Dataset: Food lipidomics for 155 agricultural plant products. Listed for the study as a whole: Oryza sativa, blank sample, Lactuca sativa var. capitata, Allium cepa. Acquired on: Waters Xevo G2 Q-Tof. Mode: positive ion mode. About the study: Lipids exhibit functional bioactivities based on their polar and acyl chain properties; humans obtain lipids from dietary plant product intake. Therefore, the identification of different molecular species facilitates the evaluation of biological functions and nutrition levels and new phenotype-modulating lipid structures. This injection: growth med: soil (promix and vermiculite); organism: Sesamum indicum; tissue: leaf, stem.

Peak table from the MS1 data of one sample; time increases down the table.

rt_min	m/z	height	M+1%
9.25	852.804	1.5e3	-
9.25	149.020	8.8e2	-
9.25	1033.871	8.4e2	-
9.25	147.933	8.2e2	-
9.25	995.869	7.6e2	-
9.25	828.666	7.6e2	-
9.25	151.124	6.1e2	-
9.25	966.871	4.3e2	-
9.25	714.499	4.2e2	-
9.25	301.219	3.1e2	-
9.25	879.058	3.0e2	-
9.26	758.569	8.5e2	-
9.26	853.795	8.2e2	-
9.26	828.791	6.4e2	-
9.26	279.160	3.2e2	-
9.26	916.808	3.0e2	-
9.26	427.374	4.9e2	-
9.26	782.564	4.3e2	-
9.26	996.870	4.1e2	-
9.26	155.117	4.0e2	-
9.26	838.784	3.6e2	-
9.26	395.374	7.5e2	-
9.26	183.151	6.6e2	-
9.26	756.564	5.7e2	-
9.26	782.579	4.4e2	-
9.26	760.577	3.7e2	-
9.26	1018.850	3.2e2	-
9.27	111.097	4.6e2	-
9.27	766.642	3.1e2	-
9.27	692.635	1.3e3	-
9.27	391.284	1.2e3	-
9.27	188.958	1.1e3	-
9.27	1035.896	8.6e2	-
9.27	429.374	4.9e2	-
9.27	1292.421	3.4e2	-
9.28	893.547	5.3e2	70
9.28	780.539	3.0e2	-
9.28	880.813	8.2e2	-
9.28	125.109	4.0e2	-
9.29	395.367	8.0e2	-
9.29	919.847	4.7e2	-
9.29	893.530	4.5e2	-
9.29	693.633	9.5e2	-
9.29	906.845	3.9e2	-
9.29	217.194	2.8e2	-
9.30	536.432	8.5e2	-
9.30	688.488	4.0e2	41
9.30	747.595	3.4e2	-
9.30	137.106	3.0e2	-
9.30	139.121	2.7e2	-
9.30	301.215	5.2e2	-
9.30	392.283	2.8e2	-
9.31	824.767	4.1e2	-
9.31	1052.900	3.6e2	-
9.31	279.157	3.0e2	-
9.31	889.539	2.7e2	-
9.32	756.529	5.4e2	-
9.32	916.791	4.2e2	-
9.32	682.642	3.8e2	-
9.32	895.554	2.9e2	-
9.32	217.198	4.7e2	-
9.32	125.107	3.1e2	-
9.32	142.122	2.7e2	-
9.33	995.827	6.5e2	-
9.33	995.872	6.1e2	-
9.33	716.522	4.1e2	-
9.33	759.565	3.7e2	-
9.33	916.841	3.7e2	-
9.33	780.563	3.3e2	-
9.33	1083.692	3.1e2	-
9.33	893.509	5.3e2	-
9.33	918.853	3.0e2	-
9.33	838.777	2.7e2	-
9.34	217.195	7.2e2	-
9.34	410.382	9.0e2	-
9.34	536.428	6.7e2	-
9.34	1053.873	4.9e2	-
9.34	338.337	4.8e2	-
9.34	917.822	3.7e2	-
9.34	155.118	4.4e2	-
9.34	930.864	3.7e2	-
9.34	191.178	3.6e2	-
9.34	756.561	2.9e2	-
9.34	1004.860	2.7e2	-
9.35	169.133	7.7e2	-
9.35	906.849	7.2e2	-
9.35	956.858	3.9e2	-
9.35	894.544	3.8e2	-
9.35	147.931	9.5e2	-
9.35	758.561	5.6e2	-
9.35	945.851	4.7e2	-
9.35	852.805	4.4e2	-
9.35	714.508	3.4e2	-
9.36	391.283	1.4e3	-
9.36	872.576	1.1e3	-
9.36	716.500	4.0e2	-
9.36	855.692	3.6e2	-
9.36	199.169	3.4e2	-
9.36	781.542	3.6e2	-
9.37	1033.873	3.7e2	-
9.37	177.164	2.9e2	-
9.37	171.142	8.6e2	-
9.38	562.533	1.1e3	-
9.38	993.817	8.0e2	-
9.38	427.377	5.5e2	-
9.38	1480.024	4.7e2	-
9.38	463.426	3.7e2	-
9.38	784.586	3.7e2	-
9.38	947.877	3.5e2	-
9.38	909.642	7.9e2	-
9.38	397.392	5.6e2	-
9.38	866.806	2.7e2	-
9.38	860.822	1.2e3	-
9.38	859.808	1.1e3	-
9.38	907.658	7.2e2	-
9.38	878.788	3.3e2	-
9.39	860.804	1.2e3	-
9.39	930.818	9.6e2	-
9.39	563.535	4.7e2	-
9.39	690.511	3.9e2	-
9.39	327.300	3.2e2	-
9.39	190.958	1.0e3	-
9.39	893.544	5.0e2	-
9.39	716.508	3.9e2	-
9.39	887.073	3.0e2	-
9.39	125.111	2.8e2	-
9.40	945.867	5.5e2	-
9.40	942.844	4.4e2	-
9.40	909.799	4.1e2	-
9.40	847.798	4.1e2	-
9.40	824.739	3.6e2	-
9.41	695.649	1.2e3	-
9.41	861.820	6.4e2	-
9.41	910.645	4.5e2	-
9.41	873.602	4.4e2	-
9.41	301.220	4.2e2	-
9.41	841.685	3.2e2	-
9.41	128.108	5.5e2	-
9.41	1481.037	4.1e2	-
9.41	907.617	3.0e2	-
9.42	147.931	7.8e2	-
9.42	1033.874	3.5e2	-
9.42	1480.077	3.1e2	-
9.42	688.489	2.7e2	-
9.43	906.832	1.1e3	21
9.43	536.432	1.0e3	-
9.43	170.129	7.8e2	-
9.43	909.643	7.2e2	-
9.43	183.152	6.9e2	-
9.43	946.866	5.8e2	-
9.43	398.388	5.0e2	-
9.43	537.443	3.6e2	-
9.43	894.543	3.1e2	-
9.43	169.134	7.7e2	-
9.43	855.706	5.5e2	-
9.43	149.029	4.3e2	-
9.43	845.787	3.5e2	-
9.43	932.880	3.2e2	-
9.44	758.571	6.6e2	-
9.44	846.809	3.7e2	-
9.44	1481.000	3.6e2	-
9.44	129.108	3.2e2	-
9.44	867.824	2.8e2	-
9.44	151.118	4.4e2	-
9.44	873.559	4.2e2	-
9.44	171.149	5.1e2	-
9.44	971.885	3.6e2	-
9.45	756.551	3.9e2	-
9.45	968.868	3.3e2	-
9.45	279.152	3.0e2	-
9.45	125.109	5.9e2	-
9.45	129.102	3.9e2	-
9.45	823.722	2.8e2	-
9.46	149.930	7.7e2	-
9.46	992.814	4.7e2	-
9.46	1480.026	3.1e2	-
9.46	860.819	6.9e2	-
9.46	188.960	6.5e2	-
9.46	878.807	3.4e2	-
9.47	872.586	1.3e3	-
9.47	147.933	9.8e2	-
9.47	188.964	5.3e2	-
9.47	830.776	3.7e2	-
9.47	410.388	8.8e2	-
9.47	536.449	5.2e2	-
9.47	932.862	5.2e2	-
9.47	682.647	5.0e2	-
9.47	736.684	4.6e2	-
9.47	893.569	2.8e2	-
9.47	980.870	5.9e2	89
9.47	562.527	4.2e2	-
9.47	841.705	3.3e2	-
9.47	980.802	2.9e2	-
9.47	279.093	2.8e2	-
9.48	429.375	2.8e2	-
9.48	1460.001	2.7e2	-
9.48	128.111	5.1e2	-
9.48	301.221	4.8e2	-
9.48	155.118	4.0e2	-
9.48	873.569	4.0e2	-
